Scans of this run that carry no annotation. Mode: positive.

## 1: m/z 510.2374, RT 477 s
184.073|2.4
313.121|2.5
331.131|57.6
369.183|9.5
377.092|31.6
387.193|74.5
409.118|33.0
433.154|100.0
447.170|2.4
465.180|70.4

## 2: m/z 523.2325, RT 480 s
393.424|15.7
426.325|19.1
435.132|12.9
442.527|11.7
449.282|12.0
460.400|36.8
462.989|28.8
465.198|100.0
477.360|29.7
478.319|17.5
488.163|23.0
505.370|77.5
506.410|29.2
514.885|11.8

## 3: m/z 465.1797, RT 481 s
259.091|2.2
331.149|2.4
377.183|3.7
387.189|61.1
409.095|40.0
433.141|100.0
434.222|3.0
447.293|3.9
448.142|4.1

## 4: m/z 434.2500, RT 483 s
98.984|5.6
331.184|11.0
378.094|2.2
389.200|2.4
390.257|100.0
434.246|6.1

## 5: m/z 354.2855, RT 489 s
103.045|100.0
175.023|69.7
291.107|3.4
309.205|8.5
336.360|10.5
337.181|39.5

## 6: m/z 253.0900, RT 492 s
105.103|9.0
123.161|6.5
135.119|3.4
169.002|4.6
175.059|5.6
177.118|6.1
193.092|15.7
195.132|24.6
197.136|13.2
207.194|7.8
211.076|27.6
217.192|30.0
221.245|4.4
235.145|100.0

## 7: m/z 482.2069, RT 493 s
229.063|8.9
319.225|7.2
361.205|7.9
387.944|5.2
401.170|8.0
419.298|37.0
422.362|6.3
426.219|8.5
436.295|6.1
437.291|52.1
438.415|7.3
439.509|6.6
464.298|72.1
465.247|100.0

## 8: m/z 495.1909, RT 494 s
127.016|10.5
179.047|11.1
181.026|36.2
195.042|12.6
209.058|7.2
227.047|6.2
255.170|6.4
257.057|4.4
283.110|18.8
313.120|57.0
369.183|100.0
383.066|8.2
439.128|99.3
495.190|74.0

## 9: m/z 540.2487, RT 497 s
179.047|3.0
181.026|4.4
195.042|4.3
209.057|2.8
283.109|4.7
313.120|15.4
369.183|36.0
383.066|2.4
439.128|64.3
495.190|100.0

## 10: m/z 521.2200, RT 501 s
134.152|20.3
390.245|22.5
400.003|18.9
458.290|26.8
461.310|25.0
463.294|21.2
465.236|28.0
476.418|51.4
477.547|21.7
485.675|24.6
502.523|82.9
503.408|100.0
504.438|50.8
505.112|34.2

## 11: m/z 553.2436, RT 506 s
195.070|3.6
372.181|4.1
409.207|3.4
455.373|5.5
465.146|4.5
466.042|5.3
488.086|5.2
493.152|8.1
495.217|100.0
508.347|4.4
509.386|5.6
534.646|6.0
535.518|19.8
536.366|3.9

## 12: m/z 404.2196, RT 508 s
111.047|8.9
157.025|13.3
169.091|12.7
241.207|16.7
299.073|11.3
323.196|19.3
325.151|20.7
341.186|100.0
344.278|12.1
359.158|100.0
359.893|8.7
369.105|17.0
386.351|51.0
387.203|29.0

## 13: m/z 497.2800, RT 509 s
97.005|24.7
181.026|31.4
182.030|14.1
183.030|16.6
189.031|40.0
197.057|28.8
245.094|100.0
301.155|14.5
313.122|14.2
314.123|19.9
315.126|26.2
371.189|44.8
401.210|17.2
441.134|32.3

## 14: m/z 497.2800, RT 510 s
111.056|14.6
197.055|9.2
371.155|13.9
401.170|33.5
408.938|6.1
419.192|100.0
439.418|6.8
440.156|20.0
441.129|88.6
442.158|8.0
447.268|19.3
465.192|37.3
479.212|42.3
480.164|8.1

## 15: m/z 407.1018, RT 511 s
111.149|2.4
112.070|2.6
187.061|2.5
269.220|2.8
277.239|2.6
344.232|2.5
347.238|2.7
349.139|2.8
351.012|100.0
352.065|4.4
362.200|8.2
365.195|3.4
389.182|19.6
390.208|5.5

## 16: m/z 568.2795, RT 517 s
465.303|2.3
487.506|2.3
495.215|100.0
505.313|8.2
510.409|3.3
523.274|11.6
550.406|16.0

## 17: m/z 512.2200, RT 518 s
104.107|15.1
184.073|44.3
331.131|20.6
332.135|32.6
333.136|84.4
371.189|10.3
378.096|23.1
379.098|42.3
388.198|8.7
389.199|47.4
411.122|12.2
434.156|22.7
435.160|100.0
467.186|16.3

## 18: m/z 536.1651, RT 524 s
147.065|4.8
149.045|63.4
167.055|12.6
184.073|4.6
221.084|13.7
223.064|9.6
239.094|5.1
281.051|83.4
299.062|100.0
326.965|6.7
341.018|11.3
344.976|26.9
359.029|15.1
415.037|40.7

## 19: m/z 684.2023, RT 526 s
149.045|49.0
167.055|9.1
221.084|40.3
225.043|40.3
239.095|19.6
281.050|14.4
285.010|43.1
299.062|21.5
324.987|7.6
341.018|69.5
355.070|31.3
359.029|100.0
400.984|16.9
418.994|8.3

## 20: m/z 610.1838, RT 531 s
128.107|4.6
149.045|19.0
221.084|27.7
239.095|15.0
266.999|6.1
281.052|18.1
285.010|34.9
299.062|19.3
344.977|5.8
355.070|100.0
400.985|13.2
415.038|9.3
418.995|6.8
425.326|5.0

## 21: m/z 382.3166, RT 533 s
103.013|100.0
175.049|59.0
220.139|5.4
294.197|3.9
295.035|6.2
301.328|2.8
307.999|2.9
311.018|3.1
319.224|15.4
322.228|5.4
337.226|44.2
338.008|3.7
364.270|23.1
365.337|15.2

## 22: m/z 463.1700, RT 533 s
147.117|2.5
275.008|23.1
351.039|19.5
407.102|100.0
463.164|40.8

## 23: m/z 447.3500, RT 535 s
133.965|5.8
149.023|21.0
155.009|8.2
179.205|5.0
181.026|12.7
259.013|13.4
335.045|24.8
391.107|100.0

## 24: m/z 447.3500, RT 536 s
85.122|15.3
99.024|14.1
141.047|66.7
149.003|9.8
273.246|5.0
289.060|100.0
307.199|40.3
384.336|13.7
391.130|50.3
402.279|13.0
429.234|16.4
430.408|13.6
431.109|67.6
431.896|5.0

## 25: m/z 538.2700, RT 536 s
149.045|71.7
151.042|22.0
281.051|59.4
282.051|26.7
283.048|70.8
299.062|75.0
300.062|38.3
301.059|89.5
343.016|14.6
346.973|17.6
361.026|18.5
416.036|17.4
417.035|100.0
505.104|14.4

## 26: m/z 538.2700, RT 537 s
281.119|9.4
282.081|3.8
283.085|11.9
465.224|10.3
475.428|3.1
493.252|10.3
505.131|35.5
520.416|14.4
521.203|100.0

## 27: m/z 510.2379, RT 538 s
331.131|43.8
369.183|8.6
377.092|19.7
387.194|70.7
409.118|17.4
433.154|100.0
447.171|2.3
465.180|70.2

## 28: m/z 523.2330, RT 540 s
195.092|12.2
435.895|9.3
449.447|12.3
463.201|14.4
464.448|8.7
465.287|100.0
467.367|12.0
477.541|14.0
478.399|39.6
487.960|9.6
491.287|9.2
504.323|20.4
505.347|74.2
506.271|16.2

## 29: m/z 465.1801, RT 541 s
331.127|3.6
377.156|2.4
387.173|66.9
388.121|2.6
408.020|6.2
409.114|41.8
420.249|3.0
433.134|100.0
434.244|2.4
446.405|2.8
447.270|5.6
448.130|4.5

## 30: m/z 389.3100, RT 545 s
144.977|3.6
312.222|5.0
329.316|2.7
330.249|7.4
331.173|3.4
332.127|23.4
333.086|100.0
344.186|4.3
371.204|2.7

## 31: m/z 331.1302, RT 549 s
83.049|8.2
101.087|3.3
174.942|76.4
180.969|7.6
227.109|10.3
231.008|39.8
231.879|3.0
252.907|23.8
255.006|10.5
271.281|18.0
275.019|100.0
301.119|3.2
313.188|22.8
331.129|7.1

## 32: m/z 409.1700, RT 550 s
179.136|8.8
279.281|8.9
309.359|8.2
335.275|8.5
346.242|26.7
347.334|13.0
349.207|17.2
352.327|8.3
353.154|20.2
363.439|14.1
364.236|41.5
390.696|16.8
391.393|100.0
392.374|26.2

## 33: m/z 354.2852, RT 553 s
103.065|100.0
175.024|65.7
309.258|5.6
336.388|8.7
337.208|32.7

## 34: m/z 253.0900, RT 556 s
123.103|3.7
138.986|3.2
149.119|3.5
161.210|4.0
169.133|6.1
171.194|6.2
193.099|7.8
194.974|30.1
197.169|12.7
207.181|11.3
211.067|42.7
217.232|17.5
225.167|3.3
235.141|100.0

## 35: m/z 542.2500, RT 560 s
100.113|3.3
196.243|2.6
273.784|2.6
274.208|2.7
370.185|5.2
371.187|14.6
410.677|2.9
435.476|2.6
440.137|10.8
441.133|30.1
481.057|3.0
496.195|15.6
497.196|100.0
539.785|2.8

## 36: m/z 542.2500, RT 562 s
401.333|2.5
437.331|2.7
461.371|2.8
478.116|2.2
479.423|12.6
484.185|3.3
489.285|2.1
496.214|16.1
497.200|100.0
498.095|3.7
499.741|2.1
507.361|5.2
524.265|14.5
525.332|13.8

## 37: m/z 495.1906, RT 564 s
127.015|8.6
179.047|7.6
181.026|26.4
195.042|38.1
209.057|4.6
227.048|4.0
255.170|12.6
257.057|4.6
283.109|15.3
313.120|44.6
369.183|84.8
383.065|5.8
439.128|100.0
495.190|63.3

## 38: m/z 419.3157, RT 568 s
85.044|16.4
127.118|66.0
148.987|10.6
167.074|4.2
265.257|11.5
275.080|100.0
293.154|44.1
359.299|10.1
361.133|7.4
374.315|12.8
375.192|4.1
383.129|6.0
401.135|31.2
402.047|6.9

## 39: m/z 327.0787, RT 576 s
105.033|37.0
175.024|12.0
205.141|7.6
213.084|5.7
243.050|2.5
250.941|100.0
267.258|8.8
271.185|3.0
281.298|5.9
285.199|2.9
291.144|11.2
295.163|7.9
309.218|29.2
310.095|3.3

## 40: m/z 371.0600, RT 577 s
116.968|30.1
118.984|2.5
159.015|2.4
184.856|2.4
192.898|2.8
195.036|100.0
268.950|9.4
310.997|5.4
311.222|2.1
329.008|2.8

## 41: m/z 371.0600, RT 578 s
129.043|34.1
147.074|23.7
195.011|14.9
241.143|27.7
259.153|100.0
268.325|10.6
295.062|7.4
311.182|21.6
314.178|9.2
315.198|17.9
326.315|10.4
329.038|80.7
353.154|33.7
355.104|41.4

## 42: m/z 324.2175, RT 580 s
165.070|2.1
205.095|2.8
209.094|2.2
265.187|3.7
266.166|4.1
279.070|100.0
280.042|3.9
283.081|2.1
288.068|2.8
289.176|2.4
296.175|4.0
306.152|23.4
307.201|29.2

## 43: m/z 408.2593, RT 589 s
99.100|9.6
111.032|14.3
115.087|9.5
123.039|11.9
141.006|8.5
211.177|24.9
219.154|8.1
278.202|10.9
329.213|8.7
345.190|59.2
363.227|100.0
372.192|8.7
390.201|66.3
391.174|26.0

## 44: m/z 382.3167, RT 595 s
103.055|100.0
164.118|2.1
175.023|53.2
230.189|2.3
319.246|4.6
324.175|3.3
336.745|5.6
337.354|35.7
346.262|4.5
347.155|3.1
364.213|18.0

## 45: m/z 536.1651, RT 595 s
147.066|5.1
149.045|66.1
167.056|12.9
221.084|12.6
223.063|8.5
225.043|8.3
239.095|6.4
281.051|80.0
299.062|100.0
326.966|8.5
341.018|9.2
344.977|35.4
359.029|11.6
415.037|17.9

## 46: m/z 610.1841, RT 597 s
149.045|13.5
221.084|27.7
239.095|12.1
266.999|5.5
281.051|14.3
285.009|28.0
299.062|18.7
344.976|4.5
355.070|100.0
400.984|10.5
415.036|11.1
418.996|6.8
425.112|10.0
481.174|17.1

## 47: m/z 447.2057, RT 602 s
99.131|4.7
141.012|21.3
148.990|3.4
273.126|3.2
289.060|21.7
307.184|10.4
311.239|17.5
335.093|2.8
353.169|60.6
354.234|2.8
391.094|100.0
392.085|3.8
429.060|6.0
431.081|20.4

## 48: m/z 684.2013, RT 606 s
149.045|35.4
221.084|34.0
223.063|5.9
225.043|32.2
239.095|17.3
281.052|12.7
285.010|23.8
299.063|15.1
341.018|72.7
355.070|62.2
359.029|100.0
400.985|14.6
418.994|6.3
429.088|33.6

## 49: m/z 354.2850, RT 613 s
103.062|100.0
175.048|81.1
267.049|2.2
309.223|6.1
336.235|8.8
337.196|40.7

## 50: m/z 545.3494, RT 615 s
310.290|12.7
373.310|19.0
393.262|13.4
415.275|11.8
453.312|20.1
464.437|17.4
469.298|15.1
482.266|66.9
487.219|18.0
488.908|12.3
500.240|25.7
510.307|12.6
527.231|100.0
528.350|34.2

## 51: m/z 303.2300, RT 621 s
161.068|3.1
167.140|3.1
189.151|4.4
201.157|11.6
215.196|3.6
217.237|3.3
219.132|4.2
233.190|4.3
243.157|5.9
247.190|5.4
257.167|11.4
267.190|29.1
285.171|100.0
286.074|8.9

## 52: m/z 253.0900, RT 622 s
59.078|8.5
137.103|3.7
151.112|4.0
155.078|4.8
169.037|5.2
193.085|18.2
195.030|29.3
197.199|7.0
207.225|13.0
211.041|41.5
217.274|18.1
225.190|4.1
235.185|100.0
236.171|7.0

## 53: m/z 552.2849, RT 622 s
165.031|6.9
231.077|3.4
321.028|2.1
331.131|51.8
339.040|6.4
369.183|3.8
377.092|21.0
387.193|51.6
395.102|79.2
433.154|46.8
451.164|100.0

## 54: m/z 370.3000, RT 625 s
84.992|10.8
191.227|7.7
195.031|11.3
209.193|20.2
227.222|6.5
241.150|5.9
295.045|7.0
307.261|16.5
311.208|100.0
325.214|28.7
328.069|5.5
328.991|46.8
352.237|16.3
353.138|15.6

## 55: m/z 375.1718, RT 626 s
263.047|49.6
319.110|100.0
375.173|52.7

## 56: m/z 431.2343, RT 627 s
97.065|2.6
98.984|100.0
149.046|2.0
208.953|22.0
210.950|11.4
263.047|6.3
311.296|2.2
319.110|42.4
343.017|3.0
361.026|7.4
375.172|70.1
395.297|3.4

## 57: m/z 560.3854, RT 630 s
293.275|18.6
303.145|18.2
313.369|20.5
339.354|19.9
403.350|29.7
443.289|31.2
462.365|23.0
479.425|33.4
487.283|35.4
497.356|99.9
514.298|21.7
515.409|100.0
542.383|88.3
543.386|60.8

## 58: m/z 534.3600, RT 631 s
432.263|10.6
433.267|18.4
487.469|2.8
488.354|28.8
489.317|100.0
489.934|5.9

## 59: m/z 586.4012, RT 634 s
335.046|5.3
362.349|6.4
431.244|13.0
481.473|5.0
487.237|100.0
488.146|9.9
505.355|16.3
523.262|14.4
526.343|11.2
528.485|6.0
541.452|25.2
551.287|4.8
568.315|20.6
569.448|25.8

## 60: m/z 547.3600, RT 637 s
106.050|35.0
130.020|17.4
203.143|41.9
218.167|32.4
343.853|17.4
357.290|16.7
362.281|26.7
405.316|100.0
425.823|18.4
429.211|23.0
502.285|41.0

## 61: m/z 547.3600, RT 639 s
361.379|4.4
362.337|14.7
405.370|4.6
422.493|4.4
432.444|4.2
442.337|5.1
455.148|5.8
487.498|10.5
488.390|8.2
489.368|8.2
502.283|100.0
515.280|6.5
529.245|42.5
538.743|10.7

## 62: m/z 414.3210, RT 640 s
109.083|9.0
111.113|14.7
123.138|10.6
137.105|11.0
144.977|29.0
193.106|35.6
211.105|100.0
217.168|17.8
235.194|13.6
337.242|10.6
351.267|20.3
355.244|58.2
369.189|30.9
396.227|9.5

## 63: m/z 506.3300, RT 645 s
100.113|2.1
353.187|5.0
375.173|3.4
376.175|22.7
377.178|38.7
405.158|2.8
432.237|19.7
433.241|57.3
461.221|100.0
489.304|35.8

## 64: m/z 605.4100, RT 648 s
265.216|5.0
546.365|17.5
547.375|100.0

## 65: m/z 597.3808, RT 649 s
296.235|22.1
356.182|27.4
523.441|22.0
534.178|79.9
539.426|47.7
540.282|23.8
541.270|86.6
552.470|100.0
553.401|27.1
554.376|22.5
571.523|24.1
578.589|21.6
579.522|80.0
580.415|55.7

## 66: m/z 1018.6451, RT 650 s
531.356|100.0
532.387|74.3
679.708|25.9
746.483|20.1
856.724|22.8
894.578|30.2
897.495|39.3
899.387|20.2
927.398|24.5
931.873|31.2
973.661|36.5
974.542|20.0
983.242|28.4
1000.592|37.0

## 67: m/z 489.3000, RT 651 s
319.109|3.5
320.113|15.3
321.115|16.4
375.171|9.4
376.175|64.9
377.179|100.0
432.235|2.6
433.240|15.9

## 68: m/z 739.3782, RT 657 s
439.181|42.5
539.459|21.8
545.483|28.9
554.508|100.0
634.410|27.7
640.304|30.2
641.654|34.9
651.115|28.4
652.390|45.0
655.180|30.4
679.233|35.5
703.431|34.9
721.350|62.7
722.507|45.1

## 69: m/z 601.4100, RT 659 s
313.365|21.3
405.439|24.1
502.373|32.7
509.445|29.0
527.197|29.4
542.421|35.6
543.385|58.5
545.247|21.4
546.221|31.3
556.461|34.4
560.348|32.9
565.115|24.8
583.402|46.9
584.493|100.0

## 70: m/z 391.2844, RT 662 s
113.041|34.1
148.967|97.0
166.954|22.1
260.986|22.9
279.087|100.0
335.155|2.5
373.291|6.1

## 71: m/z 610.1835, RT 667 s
149.045|15.2
221.084|27.6
225.042|3.0
239.095|12.5
266.999|4.6
281.051|15.8
285.010|30.8
299.062|20.1
344.976|4.8
355.070|100.0
400.985|11.4
415.036|9.0
418.996|5.9
425.326|3.5

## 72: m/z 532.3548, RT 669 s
319.109|4.4
375.172|100.0
431.235|79.4
487.297|27.5
532.354|5.5

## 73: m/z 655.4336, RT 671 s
371.458|11.6
469.940|13.1
531.385|9.9
543.163|13.7
545.432|81.8
579.299|8.5
595.449|14.7
596.770|11.1
597.486|38.8
599.228|100.0
600.341|15.3
610.525|9.5
637.451|39.8
638.380|14.8

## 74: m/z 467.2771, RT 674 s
323.338|4.9
390.721|4.6
404.293|12.1
407.283|11.1
409.191|9.3
411.094|11.5
421.172|10.9
422.340|28.9
431.319|9.8
432.808|6.3
437.431|5.8
449.192|100.0
450.142|22.9
458.806|7.0

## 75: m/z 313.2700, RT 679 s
91.115|19.3
123.061|9.8
129.056|6.8
149.028|19.7
183.134|10.2
201.120|12.3
204.974|100.0
239.028|29.8
253.175|28.9
257.226|22.0
267.263|7.8
271.302|27.1
295.231|49.0
296.185|12.5

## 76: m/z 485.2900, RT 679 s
120.097|83.4
167.108|82.1
192.976|91.1
240.079|66.0
259.124|70.7
338.147|89.4
349.928|75.5
431.428|75.6
441.658|100.0

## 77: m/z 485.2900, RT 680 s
349.274|9.0
359.137|6.5
383.898|10.5
404.261|7.2
422.378|31.4
425.426|10.5
427.185|5.9
429.423|18.6
439.410|8.5
440.391|21.6
441.720|10.8
467.330|47.0
468.485|100.0
476.880|11.4

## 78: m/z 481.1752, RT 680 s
113.000|9.4
165.031|22.9
175.015|8.2
181.026|19.7
189.031|4.7
195.041|100.0
227.047|5.1
245.093|3.8
283.110|7.0
313.120|26.7
369.050|17.0
369.182|14.6
425.112|57.6
481.174|4.4

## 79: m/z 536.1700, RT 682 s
149.045|49.3
167.055|10.8
221.084|11.8
223.063|10.6
239.094|5.7
281.051|79.0
299.062|100.0
326.965|4.9
341.018|9.3
344.976|14.7
359.028|15.3
415.037|59.2
434.243|7.0
503.106|6.8

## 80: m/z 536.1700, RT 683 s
281.040|22.8
434.326|2.2
490.345|11.0
491.307|6.6
503.133|40.2
519.097|100.0
520.018|3.1

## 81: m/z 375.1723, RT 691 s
263.047|51.1
319.110|100.0
375.172|52.5

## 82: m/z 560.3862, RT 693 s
233.268|11.8
235.173|12.7
371.942|11.3
419.472|12.5
430.224|12.7
479.436|38.8
487.497|29.6
497.352|38.3
501.533|16.4
504.147|33.9
515.263|100.0
516.362|19.1
524.699|12.6
542.384|66.1

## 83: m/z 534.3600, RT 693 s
195.002|2.6
263.046|2.4
375.171|12.7
376.175|45.9
377.179|54.7
431.234|5.9
432.238|43.1
433.240|100.0
488.300|8.9
489.303|64.1
534.361|21.3

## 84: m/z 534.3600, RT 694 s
432.246|10.1
433.240|18.2
487.325|2.5
488.344|29.8
489.268|100.0
490.116|2.7

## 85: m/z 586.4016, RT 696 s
341.254|11.6
361.332|7.1
362.302|14.2
431.226|10.5
435.378|20.1
487.346|54.1
523.444|24.3
525.913|9.9
526.524|6.9
527.427|8.6
541.259|24.6
545.415|6.6
568.285|17.4
569.385|100.0

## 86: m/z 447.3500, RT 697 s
99.088|14.5
141.108|65.9
149.003|5.8
155.082|6.5
192.870|5.9
211.011|12.4
289.066|100.0
307.157|50.2
311.270|68.5
312.271|8.0
391.221|29.2
402.346|10.2
429.415|11.4
431.019|69.2

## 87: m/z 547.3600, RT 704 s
361.269|4.7
362.237|32.1
405.401|5.0
411.381|3.7
442.335|9.5
455.337|8.9
487.139|14.8
488.289|6.7
489.300|5.6
501.384|8.1
502.368|100.0
529.273|72.0
530.287|9.9
538.611|7.5

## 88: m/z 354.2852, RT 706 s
103.018|100.0
175.019|84.4
255.138|2.5
267.031|4.7
309.188|6.5
336.334|13.5
337.186|40.4

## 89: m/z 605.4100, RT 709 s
265.223|7.0
542.348|2.4
545.464|2.2
546.420|14.6
547.401|100.0
548.306|2.8
560.311|3.7
587.516|3.2

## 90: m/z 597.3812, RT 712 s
356.210|30.1
449.214|65.9
505.333|28.7
523.195|22.4
534.470|22.8
537.380|37.0
539.422|31.3
541.056|21.8
552.369|57.9
562.208|28.7
565.415|33.0
578.152|23.5
579.324|100.0
580.138|32.4

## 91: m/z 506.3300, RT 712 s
97.065|3.9
111.858|3.4
231.279|2.8
320.113|11.7
321.115|8.1
375.170|9.5
376.176|58.6
377.179|100.0
387.169|5.6
432.237|11.9
433.241|42.5
478.405|3.2
489.300|11.2
504.671|2.8

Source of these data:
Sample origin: Mus musculus
MS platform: LTQ Orbitrap Velos
Study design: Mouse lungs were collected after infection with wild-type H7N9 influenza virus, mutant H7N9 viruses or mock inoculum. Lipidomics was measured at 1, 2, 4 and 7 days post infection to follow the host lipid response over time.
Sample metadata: time: 7 days; material: lung; method: lipidomics LC-MS/MS positive mode, LTQ Orbitrap Velos
Project: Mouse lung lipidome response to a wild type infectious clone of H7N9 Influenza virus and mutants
